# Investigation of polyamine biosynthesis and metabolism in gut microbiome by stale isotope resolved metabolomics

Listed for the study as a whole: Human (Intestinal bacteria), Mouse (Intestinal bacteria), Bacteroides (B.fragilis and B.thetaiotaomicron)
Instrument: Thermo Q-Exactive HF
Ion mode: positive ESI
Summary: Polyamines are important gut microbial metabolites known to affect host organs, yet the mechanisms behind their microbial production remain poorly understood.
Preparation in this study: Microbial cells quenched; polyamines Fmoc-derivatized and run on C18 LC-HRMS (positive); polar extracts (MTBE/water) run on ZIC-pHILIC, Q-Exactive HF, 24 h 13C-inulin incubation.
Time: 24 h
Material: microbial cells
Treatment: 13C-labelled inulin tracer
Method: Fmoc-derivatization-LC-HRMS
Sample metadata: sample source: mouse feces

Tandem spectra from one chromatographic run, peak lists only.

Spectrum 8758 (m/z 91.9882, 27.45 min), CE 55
66.0923:100
66.1735:99
77.3601:95
61.2415:94
54.8435:91

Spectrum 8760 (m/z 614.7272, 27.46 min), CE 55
71.5977:100
467.1306:99
127.4340:98
447.1147:97
88.5400:97
53.4701:83
61.4774:78
53.2170:76

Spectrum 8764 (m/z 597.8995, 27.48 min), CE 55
385.1555:100
161.8024:95
124.9453:84
145.1847:83
127.1288:83
138.0518:80
72.0380:77

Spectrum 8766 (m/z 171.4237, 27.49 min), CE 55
55.1925:100
164.1815:94
83.0528:82

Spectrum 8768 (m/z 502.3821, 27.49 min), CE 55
178.8225:100
111.8740:87
70.1633:86
52.5125:79

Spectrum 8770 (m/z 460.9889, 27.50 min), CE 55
397.0508:100
212.7369:100
207.5953:97
172.7341:93
241.1718:92
63.5444:90
57.8478:89
100.9976:86
61.8248:74

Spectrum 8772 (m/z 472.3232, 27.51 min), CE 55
230.8230:100
442.2233:100
69.9020:99
289.1622:96
248.9010:95

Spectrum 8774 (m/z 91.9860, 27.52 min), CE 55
65.3639:100
57.6672:80
62.3082:75
52.1410:71
50.4147:71
64.4189:71
58.0320:69
69.4415:66
57.9620:65
70.3920:62

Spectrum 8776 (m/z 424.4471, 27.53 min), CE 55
225.5428:100
188.1803:94
82.4984:87
75.1716:86
72.3051:83
70.1184:75
52.6218:72
50.5418:64

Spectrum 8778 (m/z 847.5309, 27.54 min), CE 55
113.9778:100
599.3150:90
79.8988:90
423.8767:82
103.0807:70

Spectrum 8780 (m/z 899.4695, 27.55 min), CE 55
634.9030:100
738.4373:92
445.7538:92
675.9075:86
246.7913:83
309.8571:83
396.6992:83

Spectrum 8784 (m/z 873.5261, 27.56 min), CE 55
650.3314:100
422.2448:92
532.3947:87
62.9178:73

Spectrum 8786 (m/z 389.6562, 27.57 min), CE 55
198.4504:100
125.6181:92
313.4387:90
102.3803:86
129.8860:84
105.6171:82
137.5010:82
58.7391:81
62.8339:80
59.6981:77
87.9788:71

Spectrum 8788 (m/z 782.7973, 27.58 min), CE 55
328.1863:100
177.9887:96
367.6717:93
72.0653:92

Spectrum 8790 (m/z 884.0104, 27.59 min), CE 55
692.2445:100
374.8566:95
476.9169:95
155.9839:81

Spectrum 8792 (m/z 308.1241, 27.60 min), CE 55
272.9946:100
164.2413:86
73.7847:74
51.3865:67

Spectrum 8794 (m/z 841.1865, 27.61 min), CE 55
583.2677:100
118.6166:96
714.4998:90
296.0768:84
61.7865:75
162.4000:72
69.8042:69

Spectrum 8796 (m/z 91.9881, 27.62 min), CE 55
86.7949:100
50.3939:92
63.4579:88
87.2813:87
68.6509:85
74.2267:83
55.8762:80
53.0373:78

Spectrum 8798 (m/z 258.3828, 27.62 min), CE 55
168.0561:100
162.0847:79
86.0232:77
51.9462:65

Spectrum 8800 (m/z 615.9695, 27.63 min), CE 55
606.8531:100
496.9284:99
425.4304:94
267.7905:89
196.2200:82
81.0759:74

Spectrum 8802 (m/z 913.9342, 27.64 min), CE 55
323.2582:100
551.6576:97
183.2219:96
654.0048:91
135.0964:76

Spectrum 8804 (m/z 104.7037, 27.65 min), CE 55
88.9683:100
88.9073:99
71.7184:84
66.5000:77
56.1127:77

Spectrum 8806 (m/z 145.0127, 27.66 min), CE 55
141.9963:100
64.0606:95
59.0408:94
67.8911:88

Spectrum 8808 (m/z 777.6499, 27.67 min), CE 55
242.0299:100
132.0846:91
531.6017:90
94.8988:87

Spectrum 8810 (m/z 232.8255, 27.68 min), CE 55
123.1861:100
213.3694:92
91.9863:87
85.1611:82
53.5541:77
79.7902:76
55.4799:74

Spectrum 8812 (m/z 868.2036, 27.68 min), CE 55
400.9782:100
73.1482:98
687.1811:96
68.8742:92
298.8764:91
105.2107:90
179.3414:88
186.6054:88
137.7342:88
152.2688:88
86.3641:87
65.2969:76

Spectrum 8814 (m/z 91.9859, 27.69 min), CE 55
86.8520:100
62.4246:91

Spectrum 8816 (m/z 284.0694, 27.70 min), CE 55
170.0456:100
147.0947:88
138.1577:87
84.1090:79

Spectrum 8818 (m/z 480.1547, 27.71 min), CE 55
221.5167:100
141.7439:92
190.8305:85
63.3445:76
64.1516:75
56.1346:70

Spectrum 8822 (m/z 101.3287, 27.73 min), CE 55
96.5395:100
78.7772:95
91.9861:90
55.9866:78
64.5630:78

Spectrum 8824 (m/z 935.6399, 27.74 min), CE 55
450.0925:100
310.2396:95
175.0037:93
480.5108:88
334.1267:82
74.0141:72

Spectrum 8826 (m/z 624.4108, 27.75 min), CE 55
599.9504:100
124.8627:86
322.1273:83
259.8819:80
534.4979:78
425.0607:76
150.8175:71

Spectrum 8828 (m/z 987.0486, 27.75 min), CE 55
155.1495:100
500.5720:93
197.4563:92
156.0001:92
84.5546:85
124.2096:83

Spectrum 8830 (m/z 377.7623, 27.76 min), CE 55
154.4937:100
63.8557:89
64.1613:85

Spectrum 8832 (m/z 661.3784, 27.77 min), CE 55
129.9562:100
98.8681:90
130.1297:87
67.9517:84

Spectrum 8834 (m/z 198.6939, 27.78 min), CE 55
137.3499:100
103.4780:97
150.0132:96
61.9453:92
94.7349:92
130.1834:92
63.9043:90
196.6925:80

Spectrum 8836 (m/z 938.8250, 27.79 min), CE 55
189.3759:100
91.1648:100
111.7295:95
163.6278:94
163.0520:91
71.3570:89
105.8440:89
107.0228:84
95.0830:81

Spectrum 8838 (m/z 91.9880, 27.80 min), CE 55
86.8220:100
57.5052:89
90.4526:84
50.8867:78
52.4695:77

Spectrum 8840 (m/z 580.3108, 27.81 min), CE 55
563.9415:100
162.5506:96
539.8087:92
171.2760:89
186.5068:81
69.2286:81
112.2194:80
71.5786:77
73.2120:74
50.3136:66

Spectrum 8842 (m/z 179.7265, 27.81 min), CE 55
156.2520:100
88.2486:98
112.9889:97
139.2755:94
116.0755:92
61.5372:87
89.9989:85
58.8819:85
52.3531:82

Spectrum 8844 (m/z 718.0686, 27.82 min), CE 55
271.3994:100
108.2067:98
139.3507:98
331.5127:97
211.7345:95
152.2352:95
90.8175:92
98.7601:88
281.0133:86
227.6140:86
65.8757:78
52.7844:76

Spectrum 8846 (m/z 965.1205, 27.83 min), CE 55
883.1678:100
452.2071:88
173.0581:73
77.0244:69

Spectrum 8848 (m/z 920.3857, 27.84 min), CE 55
120.8480:100
882.6902:98
505.1609:96
234.8463:91
86.9003:78

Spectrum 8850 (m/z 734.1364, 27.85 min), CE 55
420.2681:100
193.7863:93
288.8996:89
110.9573:86
77.9015:83
324.2359:82
181.8768:81
104.1301:76
85.9713:76

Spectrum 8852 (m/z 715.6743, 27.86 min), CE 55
355.9783:100
69.0474:93
413.8589:91
55.0492:87
139.0008:83
124.1201:80

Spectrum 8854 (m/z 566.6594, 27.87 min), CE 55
175.0133:100
84.8917:93
52.9293:89
368.9899:89
210.2552:89
55.9770:74

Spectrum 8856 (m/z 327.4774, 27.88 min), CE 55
78.1101:100
60.3953:96
63.2686:89
70.2297:88
66.2839:86
53.3573:82
53.1968:74

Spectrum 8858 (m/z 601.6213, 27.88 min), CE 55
326.8382:100
112.6962:99
172.1198:96
142.3713:94
170.5319:89
95.3173:89
72.7920:86
69.8794:83
71.4139:79
72.1198:79
77.6130:78

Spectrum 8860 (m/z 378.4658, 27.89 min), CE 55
303.7684:100
140.5293:83
231.4592:82
55.1289:81
96.9397:79
69.1811:75
51.8272:62

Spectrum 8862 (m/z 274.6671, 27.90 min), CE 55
130.4433:100
115.2024:95
165.7445:94
64.7108:87
97.8065:84
93.7387:75

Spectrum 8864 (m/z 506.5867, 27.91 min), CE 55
411.9659:100
374.0456:99
199.7713:89
74.0608:82
